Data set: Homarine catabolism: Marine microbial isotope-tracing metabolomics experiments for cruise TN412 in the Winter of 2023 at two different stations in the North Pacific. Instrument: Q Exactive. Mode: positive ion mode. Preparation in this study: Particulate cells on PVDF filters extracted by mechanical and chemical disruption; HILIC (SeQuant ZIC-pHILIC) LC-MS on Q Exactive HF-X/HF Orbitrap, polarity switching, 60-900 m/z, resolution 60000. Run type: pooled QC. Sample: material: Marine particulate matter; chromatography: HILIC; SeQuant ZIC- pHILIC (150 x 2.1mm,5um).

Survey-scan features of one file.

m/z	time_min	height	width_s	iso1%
168.946	12.43	4.6e4	19	-
178.123	12.43	3.6e4	17	-
130.933	12.43	3.5e4	21	-
120.972	12.43	3.4e4	35	-
112.051	12.43	2.7e4	10	-
368.098	12.45	8.4e4	74	-
218.896	12.45	4.6e4	25	-
234.918	12.45	3.1e4	26	-
374.903	12.45	2.7e4	20	-
392.034	12.45	2.5e4	13	-
156.991	12.45	2.4e4	66	-
173.081	12.45	2.4e4	15	-
171.959	12.46	2.9e4	27	-
88.040	12.48	8.0e4	16	-
162.076	12.48	4.6e4	32	-
60.058	12.48	4.4e4	10	-
112.420	12.51	2.4e4	6	-
166.975	12.51	2.3e4	33	-
78.956	12.53	8.8e4	43	-
210.097	12.53	3.7e4	14	-
305.171	12.53	3.6e4	12	-
340.083	12.53	2.8e4	25	-
180.062	12.56	3.0e4	10	-
118.062	12.57	1.4e5	10	-
212.033	12.57	3.6e4	36	-
77.039	12.57	3.5e4	5	-
356.030	12.57	3.5e4	10	-
225.016	12.57	3.4e4	12	-
196.040	12.57	3.2e4	10	-
150.014	12.59	2.2e5	10	-
60.045	12.59	1.1e5	160	-
190.071	12.59	8.9e4	9	-
205.971	12.59	3.9e4	12	-
183.989	12.59	3.6e4	10	-
159.996	12.59	2.7e4	10	-
169.047	12.59	2.4e4	8	-
225.043	12.61	6.7e4	11	-
165.988	12.61	3.4e4	10	-
120.004	12.61	3.0e4	10	-
326.020	12.61	2.8e4	13	-
212.053	12.61	2.4e4	7	-
111.044	12.61	2.3e4	16	-
236.113	12.62	7.7e4	13	-
88.051	12.62	3.0e4	31	-
101.060	12.62	2.4e4	69	-
91.055	12.64	1.4e5	247	-
219.098	12.64	3.7e4	9	-
142.086	12.65	4.1e4	40	-
141.114	12.65	2.4e4	4	-
168.078	12.68	6.4e4	11	-
260.027	12.68	5.8e4	11	-
216.063	12.70	1.6e5	9	-
238.045	12.70	1.3e5	11	-
132.055	12.70	2.6e4	8	-
112.420	12.70	2.6e4	10	-
175.071	12.72	1.5e5	9	-
246.156	12.72	1.3e5	17	-
60.058	12.72	4.7e4	7	-
274.140	12.72	3.9e4	6	-
331.045	12.72	3.6e4	10	-
377.023	12.72	2.5e4	12	-
86.097	12.73	2.1e5	51	7
285.145	12.73	1.8e5	11	32
227.034	12.73	1.2e5	15	-
249.016	12.73	9.2e4	16	-
103.052	12.73	4.3e4	5	-
105.045	12.73	4.1e4	53	-
252.108	12.73	3.9e4	9	-
207.990	12.73	2.3e4	5	-
209.069	12.75	8.1e4	39	-
308.116	12.75	7.5e4	9	-
75.056	12.76	2.0e5	191	-
111.092	12.76	1.6e5	4	-
101.071	12.76	1.2e5	4	-
73.077	12.76	1.1e5	5	-
106.087	12.76	8.7e4	87	-
88.113	12.76	7.6e4	37	-
69.045	12.76	7.6e4	5	-
96.081	12.76	7.5e4	81	-
97.077	12.76	7.1e4	5	-
103.087	12.76	6.1e4	6	-
76.076	12.76	5.9e4	7	-
102.128	12.76	5.1e4	9	-
117.102	12.76	4.7e4	5	-
128.082	12.76	4.1e4	12	-
140.082	12.76	4.1e4	8	-
382.130	12.76	4.0e4	17	-
168.069	12.76	4.0e4	9	-
115.087	12.76	3.7e4	10	-
91.051	12.76	3.5e4	7	-
127.087	12.76	3.1e4	7	-
392.288	12.76	2.9e4	67	-
114.067	12.76	2.9e4	11	-
116.082	12.76	2.9e4	9	-
214.012	12.76	2.8e4	10	-
213.094	12.76	2.5e4	56	-
126.092	12.76	2.4e4	15	-
126.066	12.76	2.4e4	11	-
207.998	12.78	1.8e5	11	-
214.006	12.78	1.6e5	15	-
99.056	12.78	9.6e4	113	-
107.066	12.78	7.3e4	10	-
93.022	12.78	6.8e4	131	-
229.980	12.78	6.4e4	13	-
160.901	12.78	6.2e4	5	-
134.063	12.78	5.0e4	7	-
112.087	12.78	4.2e4	25	-
198.185	12.78	4.2e4	65	-
232.004	12.78	3.8e4	16	-
109.076	12.78	3.5e4	7	-
181.122	12.78	3.4e4	6	-
195.122	12.78	3.1e4	19	-
162.112	12.78	2.9e4	6	-
269.973	12.78	2.8e4	12	-
383.218	12.78	2.6e4	56	-
361.059	12.79	1.2e5	9	-
193.022	12.79	8.1e4	11	-
133.060	12.79	7.5e4	9	-
197.041	12.79	6.6e4	12	-
252.048	12.79	6.2e4	17	-
168.029	12.79	6.1e4	13	-
89.072	12.79	5.4e4	38	-
253.999	12.79	4.6e4	10	-
215.088	12.79	3.6e4	7	-
405.023	12.79	2.9e4	8	-
172.097	12.79	2.5e4	19	-
256.166	12.79	2.5e4	116	-
186.016	12.81	1.2e5	9	-
198.038	12.81	1.1e5	10	-
333.060	12.81	8.8e4	10	-
171.077	12.81	6.5e4	9	-
383.041	12.81	6.0e4	9	-
134.057	12.81	5.1e4	12	-
317.083	12.81	4.9e4	7	-
176.056	12.81	4.3e4	9	-
218.993	12.81	3.3e4	7	-
502.095	12.81	2.7e4	4	-
112.420	12.81	2.5e4	10	-
114.055	12.81	2.4e4	12	-
252.083	12.81	2.3e4	11	-
85.042	12.83	2.4e5	9	-
135.067	12.83	2.3e5	10	-
152.074	12.83	2.3e5	10	-
398.041	12.83	1.2e5	11	17
113.071	12.83	8.2e4	11	-
339.077	12.83	7.6e4	8	-
87.049	12.83	7.3e4	8	-
135.061	12.83	5.8e4	11	-
88.052	12.83	5.7e4	10	-
226.038	12.83	4.5e4	9	-
317.095	12.83	3.9e4	7	-
268.060	12.83	3.9e4	14	-
233.038	12.83	3.8e4	15	-
85.029	12.83	3.8e4	12	-
339.065	12.83	3.6e4	10	-
131.034	12.83	3.2e4	8	-
175.059	12.83	3.0e4	10	-
302.994	12.83	2.9e4	8	-
211.056	12.83	2.9e4	14	-
195.035	12.83	2.5e4	9	-
248.020	12.83	2.4e4	6	-
214.059	12.84	1.8e5	9	11
399.145	12.84	1.7e5	14	19
259.031	12.84	1.7e5	10	-
72.081	12.84	1.5e5	134	-
80.050	12.84	7.9e4	50	-
276.167	12.84	7.1e4	10	-
281.012	12.84	6.8e4	10	-
355.042	12.84	6.7e4	10	-
112.062	12.84	5.8e4	15	-
103.052	12.84	5.6e4	8	-
106.069	12.84	5.3e4	11	-
218.150	12.84	5.2e4	14	-
377.034	12.84	4.7e4	7	-
251.054	12.84	4.5e4	13	-
403.112	12.84	4.4e4	13	-
171.040	12.84	3.7e4	8	-
313.176	12.84	3.5e4	21	-
420.023	12.84	3.5e4	13	-
116.071	12.86	4.5e4	23	-
177.100	12.86	4.4e4	9	-
199.044	12.86	2.5e4	8	-
120.056	12.86	2.4e4	12	-
85.051	12.86	2.4e4	8	-
112.051	12.87	2.9e4	13	-
161.129	12.89	1.5e5	19	12
75.100	12.89	6.2e4	110	-
247.982	12.89	4.8e4	19	-
217.068	12.89	3.4e4	20	-
77.039	12.89	3.3e4	27	-
310.926	12.91	4.8e4	133	-
206.055	12.91	4.7e4	11	-
98.061	12.91	3.1e4	33	-
201.123	12.92	2.9e4	31	-
123.117	12.94	2.6e4	36	-
96.056	12.94	2.4e4	63	-
341.051	12.95	1.4e5	10	-
146.980	12.95	1.2e5	253	-
137.984	12.95	6.8e4	7	-
379.008	12.95	3.7e4	11	-
